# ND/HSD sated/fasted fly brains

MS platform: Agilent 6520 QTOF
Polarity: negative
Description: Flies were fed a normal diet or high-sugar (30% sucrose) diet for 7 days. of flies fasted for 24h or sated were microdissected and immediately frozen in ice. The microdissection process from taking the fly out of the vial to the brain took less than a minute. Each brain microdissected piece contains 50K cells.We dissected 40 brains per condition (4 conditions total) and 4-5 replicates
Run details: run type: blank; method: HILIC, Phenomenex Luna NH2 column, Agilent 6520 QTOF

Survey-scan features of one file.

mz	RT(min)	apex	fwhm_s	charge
199.167	12.34	5.8e2	6	-
208.071	12.36	1.0e3	21	-
214.919	12.36	9.3e2	9	-
212.910	12.36	6.8e2	43	-
150.937	12.36	6.6e2	9	-
258.920	12.37	1.2e3	14	-
235.180	12.37	7.1e2	31	-
352.860	12.37	6.4e2	7	-
388.817	12.37	5.8e2	19	-
233.046	12.39	1.0e3	16	-
186.972	12.39	8.3e2	33	-
196.905	12.39	7.8e2	5	-
195.938	12.39	6.2e2	10	-
230.918	12.39	6.1e2	9	-
706.999	12.39	5.4e2	14	-
983.998	12.41	9.8e2	34	-
283.264	12.42	1.1e3	90	-
254.905	12.49	7.8e2	6	-
233.044	12.54	1.0e3	14	-
171.136	12.57	8.6e2	10	-
196.902	12.57	5.8e2	8	-
370.868	12.59	6.4e2	12	-
293.891	12.59	5.6e2	17	-
192.953	12.62	5.5e2	7	-
258.921	12.67	1.2e3	29	-
188.936	12.69	1.0e3	23	-
352.858	12.72	6.6e2	18	-
129.091	12.72	5.8e2	5	-
198.965	12.74	7.3e2	9	-
150.941	12.74	5.6e2	17	-
249.033	12.76	8.5e2	18	-
294.893	12.76	5.8e2	12	-
114.924	12.79	9.1e2	7	-
233.041	12.79	8.9e2	19	-
171.138	12.81	1.2e3	13	-
193.054	12.81	1.1e3	35	-
253.019	12.81	7.6e2	29	-
220.888	12.81	6.6e2	15	-
198.961	12.81	6.3e2	13	-
120.042	12.82	6.0e2	6	-
234.924	12.84	1.3e3	52	-
254.902	12.84	8.3e2	35	-
212.912	12.84	7.0e2	6	-
217.002	12.86	1.2e3	33	-
270.882	12.86	1.2e3	15	-
881.022	12.86	5.9e2	21	-
177.037	12.87	6.4e2	8	-
192.952	12.97	5.8e2	8	-
188.940	12.99	6.6e2	18	-
325.021	13.02	8.2e2	6	-
186.972	13.06	5.5e2	20	-
220.889	13.09	6.0e2	12	-
270.878	13.11	1.0e3	8	-
352.858	13.11	7.1e2	24	-
370.868	13.11	6.6e2	18	-
171.135	13.11	6.1e2	13	-
192.902	13.14	1.0e3	27	-
208.072	13.14	8.2e2	8	-
235.181	13.16	5.6e2	42	-
171.139	13.17	8.2e2	8	-
274.879	13.17	6.9e2	26	-
285.046	13.19	5.6e2	9	-
807.985	13.21	7.8e2	7	-
122.967	13.21	5.7e2	34	-
156.946	13.22	1.2e3	45	-
192.953	13.22	7.8e2	18	-
233.044	13.22	6.3e2	14	-
177.037	13.24	6.4e2	8	-
908.052	13.26	5.5e2	54	-
294.889	13.29	6.3e2	23	-
115.075	13.31	7.6e2	54	-
204.911	13.31	6.9e2	29	-
691.981	13.32	9.2e2	13	-
270.930	13.36	9.0e2	53	-
249.028	13.37	9.0e2	12	-
352.863	13.37	6.9e2	10	-
138.942	13.41	6.9e2	10	-
337.898	13.41	5.9e2	18	-
156.949	13.44	1.0e3	10	-
283.267	13.46	9.4e2	10	-
249.034	13.47	9.4e2	26	-
370.868	13.47	6.7e2	19	-
337.893	13.49	6.0e2	9	-
270.928	13.51	7.3e2	10	-
283.262	13.52	9.3e2	18	-
193.056	13.52	6.6e2	11	-
274.877	13.52	6.3e2	18	-
881.028	13.52	6.3e2	64	-
270.887	13.54	1.0e3	7	-
325.021	13.54	9.8e2	13	-
293.888	13.54	6.0e2	6	-
335.899	13.54	5.6e2	17	-
233.043	13.57	6.1e2	12	-
208.070	13.59	8.4e2	13	-
186.973	13.59	6.0e2	24	-
1034.992	13.61	5.6e2	20	-
214.912	13.62	8.6e2	11	-
605.998	13.64	5.7e2	11	-
327.014	13.65	5.5e2	32	-
176.043	13.69	7.5e2	17	-
134.971	13.70	6.7e2	11	-
157.125	13.72	1.1e3	17	-
214.919	13.72	1.0e3	32	-
285.047	13.72	6.3e2	19	-
270.931	13.74	9.1e2	16	-
253.018	13.75	6.6e2	51	-
132.934	13.80	1.2e3	7	-
339.033	13.80	7.2e2	58	-
366.887	13.82	8.6e2	44	-
193.054	13.82	6.3e2	10	-
138.938	13.84	7.8e2	18	-
274.880	13.85	6.7e2	15	-
249.030	13.87	8.5e2	30	-
188.904	13.87	6.2e2	13	-
171.137	13.92	1.1e3	35	-
352.857	13.92	8.9e2	10	-
233.042	13.92	7.2e2	8	-
204.912	13.92	7.1e2	16	-
274.877	13.95	6.8e2	5	-
354.851	13.95	6.0e2	18	-
312.896	13.95	5.6e2	14	-
114.926	13.97	1.0e3	23	-
120.037	13.97	9.0e2	4	-
254.900	13.97	7.1e2	17	-
235.179	13.97	6.3e2	24	-
1062.026	13.97	5.7e2	11	-
196.904	13.99	8.8e2	51	-
199.167	13.99	5.8e2	8	-
330.901	14.00	8.5e2	20	-
352.861	14.04	8.4e2	9	-
121.030	14.07	7.6e2	9	-
220.886	14.07	5.9e2	12	-
176.926	14.09	5.8e2	14	-
285.097	14.14	1.1e3	29	-
212.912	14.14	7.9e2	35	-
143.109	14.14	7.3e2	10	-
958.976	14.14	5.9e2	11	-
325.018	14.15	1.3e3	141	-
283.261	14.15	1.3e3	9	-
968.001	14.15	1.0e3	52	-
352.855	14.15	9.2e2	8	-
254.958	14.15	9.1e2	11	-
706.994	14.15	6.4e2	31	-
1062.020	14.15	5.9e2	40	-
233.043	14.15	5.5e2	8	-
248.871	14.17	6.2e2	15	-
248.875	14.22	6.5e2	11	-
115.076	14.22	6.3e2	30	-
173.076	14.24	5.7e2	17	-
176.043	14.25	8.0e2	17	-
138.940	14.29	9.3e2	49	-
192.953	14.30	1.0e3	26	-
208.067	14.30	8.6e2	10	-
199.169	14.32	6.7e2	36	-
188.902	14.34	8.0e2	52	-
312.900	14.37	6.4e2	14	-
259.922	14.37	6.1e2	23	-
354.855	14.37	5.4e2	25	-
274.879	14.39	7.6e2	23	-
366.885	14.40	1.1e3	45	-
156.988	14.40	1.1e3	61	-
330.902	14.40	9.6e2	47	-
176.047	14.42	7.8e2	12	-
235.181	14.42	6.9e2	12	-
121.029	14.42	6.2e2	16	-
327.015	14.44	6.2e2	19	-
137.938	14.44	5.7e2	16	-
94.981	14.45	1.1e3	26	-
283.264	14.45	9.2e2	91	-
396.863	14.45	7.1e2	69	-
254.958	14.49	8.2e2	20	-
257.923	14.49	6.8e2	30	-
338.898	14.49	6.4e2	29	-
442.867	14.49	6.1e2	18	-
177.038	14.49	5.7e2	16	-
285.100	14.50	9.0e2	7	-
248.870	14.50	5.8e2	18	-
233.044	14.52	5.4e2	17	-
270.928	14.54	1.1e3	34	-
174.057	14.59	6.0e2	17	-
339.035	14.60	7.0e2	29	-
235.181	14.60	5.5e2	11	-
311.902	14.60	5.4e2	45	-
212.912	14.62	8.2e2	21	-
997.019	14.64	6.0e2	15	-
327.012	14.65	6.9e2	6	-
1034.990	14.65	6.7e2	84	-
983.998	14.65	6.6e2	18	-
253.022	14.65	5.5e2	17	-
194.938	14.69	1.2e3	54	-
208.070	14.69	7.1e2	39	-
199.170	14.69	6.4e2	25	-
270.933	14.72	1.1e3	8	-
248.873	14.72	7.2e2	9	-
138.941	14.72	6.9e2	17	-
338.898	14.74	6.4e2	10	-
272.877	14.75	5.6e2	41	-
249.033	14.77	9.7e2	11	-
370.867	14.79	1.2e3	47	-
257.926	14.79	5.9e2	13	-
968.004	14.80	9.4e2	60	-
248.868	14.80	7.9e2	9	-
984.001	14.80	7.1e2	20	-
253.019	14.80	5.4e2	10	-
121.030	14.82	7.6e2	28	-
173.076	14.82	5.9e2	40	-
366.887	14.84	1.1e3	18	-
217.005	14.84	7.2e2	11	-
230.914	14.90	6.1e2	24	-
156.990	14.92	9.0e2	9	-
196.908	14.92	8.4e2	13	-
272.885	14.92	6.1e2	18	-
249.029	14.95	9.5e2	19	-
193.053	14.95	7.7e2	70	-
220.887	14.95	6.0e2	27	-
253.020	15.02	9.0e2	16	-
212.914	15.05	8.5e2	25	-
285.097	15.05	7.5e2	13	-
121.028	15.05	6.6e2	13	-
150.943	15.09	1.0e3	19	-
274.877	15.09	8.4e2	8	-
208.070	15.09	6.7e2	6	-
98.952	15.10	6.6e2	42	-
255.230	15.12	1.1e3	10	-
171.140	15.12	9.8e2	34	-
188.900	15.12	6.5e2	8	-
193.056	15.12	5.5e2	14	-
192.955	15.14	9.1e2	19	-
270.928	15.14	8.6e2	5	-
339.032	15.15	6.7e2	16	-
312.900	15.20	9.7e2	55	-
173.077	15.20	6.5e2	45	-
366.890	15.22	1.1e3	8	-
311.901	15.22	8.3e2	20	-
186.973	15.24	6.8e2	24	-
194.901	15.24	6.8e2	13	-
176.045	15.25	1.1e3	65	-
338.897	15.25	6.8e2	26	-
208.070	15.25	6.2e2	16	-
285.098	15.27	8.5e2	18	-
212.911	15.29	1.0e3	9	-
335.901	15.29	9.6e2	29	-
248.872	15.29	9.0e2	32	-
156.987	15.29	8.6e2	35	-
268.900	15.29	7.0e2	44	-
94.981	15.32	8.4e2	24	-
217.001	15.34	8.3e2	19	-
217.003	15.35	9.2e2	35	-
380.905	15.35	6.3e2	21	-
365.888	15.37	6.8e2	54	-
440.871	15.37	6.1e2	42	-
958.968	15.37	5.5e2	24	-
143.110	15.39	8.2e2	16	-
397.862	15.39	6.8e2	24	-
983.993	15.42	7.6e2	39	-
193.053	15.44	8.5e2	19	-
330.898	15.44	6.0e2	9	-
268.901	15.45	9.0e2	31	-
290.910	15.45	6.5e2	10	-
257.923	15.47	7.5e2	13	-
192.952	15.47	6.4e2	17	-
270.930	15.50	1.2e3	28	-
176.982	15.50	8.4e2	34	-
249.024	15.50	7.4e2	14	-
194.903	15.50	6.6e2	6	-
330.910	15.50	6.0e2	8	-
412.823	15.50	6.0e2	24	-
235.184	15.57	5.5e2	12	-
365.892	15.59	7.1e2	5	-
235.923	15.60	5.6e2	30	-
294.889	15.62	1.1e3	36	-
116.965	15.62	9.7e2	9	-
176.983	15.62	6.1e2	14	-
121.030	15.64	7.1e2	38	-
268.898	15.64	7.1e2	10	-
157.122	15.65	9.8e2	8	-
311.903	15.65	9.3e2	43	-
247.045	15.65	8.9e2	13	-
967.999	15.67	1.1e3	24	-
289.907	15.67	9.7e2	30	-
430.834	15.70	7.5e2	20	-
230.857	15.70	6.3e2	15	-
270.883	15.72	1.3e3	13	-
259.919	15.72	6.2e2	14	-
395.867	15.72	5.5e2	35	-
194.937	15.74	9.2e2	34	-
138.943	15.74	7.5e2	13	-
285.102	15.74	6.8e2	8	-
1034.990	15.74	6.7e2	66	-
442.866	15.75	1.1e3	61	-
186.972	15.75	6.2e2	6	-
807.993	15.75	5.7e2	44	-
412.822	15.77	7.3e2	5	-
150.942	15.80	6.8e2	16	-
283.267	15.84	7.0e2	12	-
397.862	15.84	5.9e2	15	-
176.046	15.85	9.0e2	36	-
371.869	15.85	6.2e2	24	-
354.852	15.85	5.8e2	7	-
247.042	15.87	9.3e2	53	-
337.896	15.89	9.4e2	9	-
412.826	15.89	7.4e2	11	-
115.078	15.89	7.4e2	17	-
289.912	15.92	6.4e2	13	-
249.023	15.94	6.9e2	8	-
157.122	15.95	1.1e3	14	-
194.933	15.97	9.6e2	12	-
290.907	15.97	5.6e2	6	-
257.924	15.99	6.0e2	27	-
456.831	15.99	5.6e2	23	-
474.841	16.02	1.1e3	25	-
325.020	16.02	8.1e2	30	-
194.902	16.04	5.8e2	12	-
430.832	16.07	6.6e2	21	-
289.906	16.09	7.0e2	15	-
430.834	16.10	8.9e2	31	-
412.827	16.10	6.7e2	7	-
444.863	16.10	6.5e2	31	-
220.888	16.14	6.0e2	15	-
518.849	16.15	7.1e2	32	-
208.068	16.15	6.1e2	25	-
372.865	16.19	6.4e2	85	-
176.983	16.19	5.8e2	8	-
94.982	16.20	6.8e2	13	-
235.924	16.20	6.1e2	14	-
188.903	16.22	9.6e2	39	-
318.884	16.22	5.5e2	12	-
209.933	16.24	8.5e2	43	-
440.872	16.25	1.1e3	14	-
171.138	16.25	9.9e2	56	-
967.999	16.25	8.6e2	32	-
348.870	16.25	5.5e2	12	-
150.937	16.27	1.3e3	50	-
176.044	16.27	1.1e3	19	-
338.896	16.27	8.9e2	52	-
212.913	16.27	8.9e2	14	-
248.871	16.27	8.7e2	46	-
173.076	16.27	7.1e2	27	-
259.918	16.27	6.7e2	16	-
253.019	16.27	6.2e2	33	-
257.924	16.29	9.5e2	24	-
346.877	16.29	9.1e2	32	-
152.931	16.29	7.4e2	19	-
198.952	16.29	6.9e2	27	-
196.994	16.29	6.6e2	14	-
285.100	16.29	6.6e2	18	-
260.918	16.29	5.9e2	22	-
983.995	16.30	8.5e2	27	-
208.072	16.30	6.8e2	7	-
121.029	16.32	8.6e2	33	-
137.937	16.32	6.3e2	7	-
367.887	16.32	5.6e2	33	-
308.838	16.32	5.6e2	13	-
138.940	16.34	1.1e3	84	-
395.870	16.34	6.6e2	14	-
395.863	16.37	9.3e2	11	-
534.806	16.39	8.4e2	32	-
354.854	16.39	7.2e2	36	-
285.096	16.40	6.7e2	10	-
337.900	16.42	1.3e3	8	-
1034.991	16.42	6.8e2	72	-
186.972	16.42	5.9e2	13	-
227.197	16.42	5.6e2	9	-
283.264	16.44	8.1e2	40	-
194.905	16.44	6.8e2	8	-
325.019	16.44	6.7e2	24	-
230.859	16.44	5.6e2	14	-
255.233	16.45	1.3e3	108	-
371.868	16.45	8.6e2	29	-
212.914	16.45	7.7e2	23	-
248.873	16.45	7.1e2	7	-
430.838	16.45	6.4e2	5	-
290.905	16.47	6.9e2	24	-
199.169	16.52	7.3e2	5	-
353.860	16.52	6.8e2	7	-
233.060	16.57	7.7e2	6	-
208.069	16.57	7.5e2	32	-
367.884	16.60	6.4e2	19	-
290.907	16.60	6.3e2	17	-
186.974	16.64	7.1e2	15	-
141.016	16.65	6.1e2	21	-
150.942	16.67	9.4e2	11	-
143.107	16.67	8.0e2	45	-
248.871	16.67	6.3e2	25	-
490.798	16.67	6.1e2	39	-
247.047	16.69	7.0e2	6	-
217.002	16.70	8.6e2	21	-
257.925	16.74	8.6e2	13	-
365.889	16.75	1.1e3	81	-
235.922	16.77	5.6e2	24	-
312.904	16.79	1.2e3	24	-
157.121	16.79	9.0e2	7	-
270.888	16.80	1.1e3	12	-
247.043	16.80	6.0e2	16	-
431.834	16.82	5.4e2	10	-
706.995	16.84	5.5e2	10	-
116.959	16.85	9.0e2	6	-
346.879	16.85	6.4e2	35	-
290.903	16.85	5.7e2	11	-
285.100	16.89	6.6e2	12	-
